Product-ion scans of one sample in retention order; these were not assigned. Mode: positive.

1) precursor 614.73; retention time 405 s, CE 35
457.1031:75 484.9739:77 534.3126:23 578.7646:58 579.5271:34 587.4305:100 589.4363:87 600.3376:64 605.3532:91

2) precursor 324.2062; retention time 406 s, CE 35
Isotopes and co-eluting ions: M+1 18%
212.1817:2 268.1380:100

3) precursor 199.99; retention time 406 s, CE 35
83.0173:3 97.8133:3 111.8460:4 158.9348:100 164.3501:1 172.3135:3

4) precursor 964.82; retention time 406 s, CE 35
700.9545:38 734.0074:100 918.8060:60

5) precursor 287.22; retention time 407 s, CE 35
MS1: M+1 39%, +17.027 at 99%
110.9999:4 166.0331:3 176.9108:3 187.0212:28 189.0717:6 199.1570:35 215.9835:26 217.1354:5 218.0200:3 224.9865:20 231.0709:11 242.9209:18 245.9349:81 255.0232:11 257.0242:12 260.0592:27 266.7382:8 269.1756:100 273.1884:17

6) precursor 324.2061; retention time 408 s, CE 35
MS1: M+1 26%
212.1420:4 268.1608:100

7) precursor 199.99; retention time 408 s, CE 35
158.8251:100 182.0495:2

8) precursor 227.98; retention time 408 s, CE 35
109.3975:1 155.6214:2 183.8472:3 186.9567:100

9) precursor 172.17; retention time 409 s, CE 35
90.0550:33 102.9458:16 111.1525:17 112.1158:33 113.1340:39 113.8495:31 127.8325:31 136.0034:12 143.8380:22 147.8242:5 148.8507:75 153.8588:100

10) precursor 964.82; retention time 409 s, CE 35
921.8760:14 938.1168:33 944.3304:6 952.8895:100

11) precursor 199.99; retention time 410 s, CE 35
137.9969:1 154.1979:2 155.0601:1 158.9050:100 165.0416:2 181.9399:4 183.1976:1

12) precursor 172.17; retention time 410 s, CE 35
130.8767:100 148.7242:5 151.6536:4 154.0481:9 157.3688:1

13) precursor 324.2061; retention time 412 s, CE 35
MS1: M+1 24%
185.1761:1 213.1216:4 268.1979:27 269.2328:100 283.7633:2 289.1788:1 307.0621:1

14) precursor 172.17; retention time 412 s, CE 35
70.9684:1 111.9618:2 112.9709:7 125.9571:7 130.8900:100

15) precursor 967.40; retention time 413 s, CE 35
906.5566:20 932.7374:17 944.4670:17 949.3621:9 961.8881:100

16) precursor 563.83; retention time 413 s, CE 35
193.1863:54 375.1848:42 498.1770:32 504.7916:25 519.3931:65 546.3242:100

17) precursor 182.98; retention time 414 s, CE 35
141.8281:100 159.7995:2 165.0441:1

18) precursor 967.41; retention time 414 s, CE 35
269.0139:49 358.6765:11 733.1353:72 749.0316:100 922.4366:73 931.5765:7 932.2305:15

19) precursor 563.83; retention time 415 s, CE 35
408.1047:52 431.1956:100 436.3939:19 437.8524:24 465.4381:78 483.8834:31 546.3531:61

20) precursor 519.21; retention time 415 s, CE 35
281.1171:100 298.8215:17 340.9351:27 415.1174:11 447.8694:23 459.7819:23 477.7324:18 481.3682:18 494.0366:7 501.0422:26 502.3126:7 503.1682:55

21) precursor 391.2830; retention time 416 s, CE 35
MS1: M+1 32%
149.0754:59 150.0033:23 166.9816:87 167.8038:5 178.7903:9 236.0863:6 260.7655:29 278.8424:28 280.2818:6 309.9810:6 326.1954:16 350.8369:100 373.9299:19

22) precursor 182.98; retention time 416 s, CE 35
138.8089:1 141.9110:100 159.6995:2 165.0614:1

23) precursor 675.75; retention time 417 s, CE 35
362.2496:32 617.9142:33 620.8567:51 629.3984:15 630.0041:55 634.2260:70 657.6705:100

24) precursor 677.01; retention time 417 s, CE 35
186.3954:73 617.8146:88 619.6595:76 657.7286:100

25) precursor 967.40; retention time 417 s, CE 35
360.8721:27 384.9154:61 893.7692:100

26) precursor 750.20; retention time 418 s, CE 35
281.9970:71 665.8373:22 736.2954:100

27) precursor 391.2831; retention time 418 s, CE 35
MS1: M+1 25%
149.0101:100 150.0594:16 167.0412:47 167.9473:30 259.9012:15 260.8805:11 278.8844:36 279.7978:46 303.8509:5 306.7902:4 330.7229:12 345.9124:15 347.3228:2 348.0802:7 349.0082:2 350.9268:5 361.2802:3 373.9771:13 374.6981:23

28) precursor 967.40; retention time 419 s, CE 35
335.5314:20 811.1412:22 912.5768:100 920.9271:38

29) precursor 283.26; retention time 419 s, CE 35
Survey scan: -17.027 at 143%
95.0273:4 109.1287:3 121.1358:2 126.9468:5 132.8607:2 135.0963:9 137.0346:2 146.8903:2 149.1490:8 162.8346:4 165.0748:3 166.9589:1 177.0462:8 184.9707:2 188.2391:3 194.9747:2 196.9715:3 203.8521:1 206.7733:2 213.0325:5 221.1052:1 227.1344:7 237.0831:1 241.2179:9 241.8568:31 247.2620:38 252.1101:2 255.0339:4 258.0177:2 259.7413:10 265.1846:100 265.7906:2 267.3149:4

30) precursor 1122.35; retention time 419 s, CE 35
453.7928:2 534.0778:4 554.0181:5 617.2056:3 654.3213:6 711.7261:4 737.5818:4 758.3495:11 766.0305:14 778.0575:18 790.2320:10 870.6282:11 878.0820:33 890.1219:22 890.7587:3 891.4023:17 990.0920:100 991.0065:72 1073.3749:6 1076.7021:3 1112.7659:15

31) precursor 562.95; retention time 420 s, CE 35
385.3586:22 399.3177:15 455.0256:13 457.4147:19 485.9843:12 501.9913:10 532.1744:13 541.3237:100 542.4542:44 544.5513:46 545.1946:40 550.1761:51

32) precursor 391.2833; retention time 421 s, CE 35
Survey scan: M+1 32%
149.1155:49 150.0968:78 167.1341:19 167.9102:13 275.8149:20 280.1818:100 301.3731:12 305.6991:23 351.2306:11

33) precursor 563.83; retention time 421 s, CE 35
518.0815:58 531.2313:24 545.7496:100

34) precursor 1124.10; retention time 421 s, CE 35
827.0344:100

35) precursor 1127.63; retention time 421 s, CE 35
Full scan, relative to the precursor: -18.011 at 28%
860.3857:100

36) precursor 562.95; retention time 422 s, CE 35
364.1934:100 500.2068:11 507.0182:20 532.4685:38 543.1660:20 545.0272:13

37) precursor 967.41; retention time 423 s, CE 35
850.0547:60 903.2830:17 927.1168:100

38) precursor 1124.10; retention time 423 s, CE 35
683.9456:13 741.5339:18 839.5413:100 892.3601:42

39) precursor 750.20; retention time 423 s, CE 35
321.3528:88 626.0179:100 650.0015:80

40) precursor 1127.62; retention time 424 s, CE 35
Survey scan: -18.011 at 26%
705.4220:100 804.5455:17 1035.8000:24

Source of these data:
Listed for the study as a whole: food metagenome, blank sample
Acquired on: LTQ-FT (Thermo Fisher Scientific)
Sample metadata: organism: food metagenome; food: Pork hum
Data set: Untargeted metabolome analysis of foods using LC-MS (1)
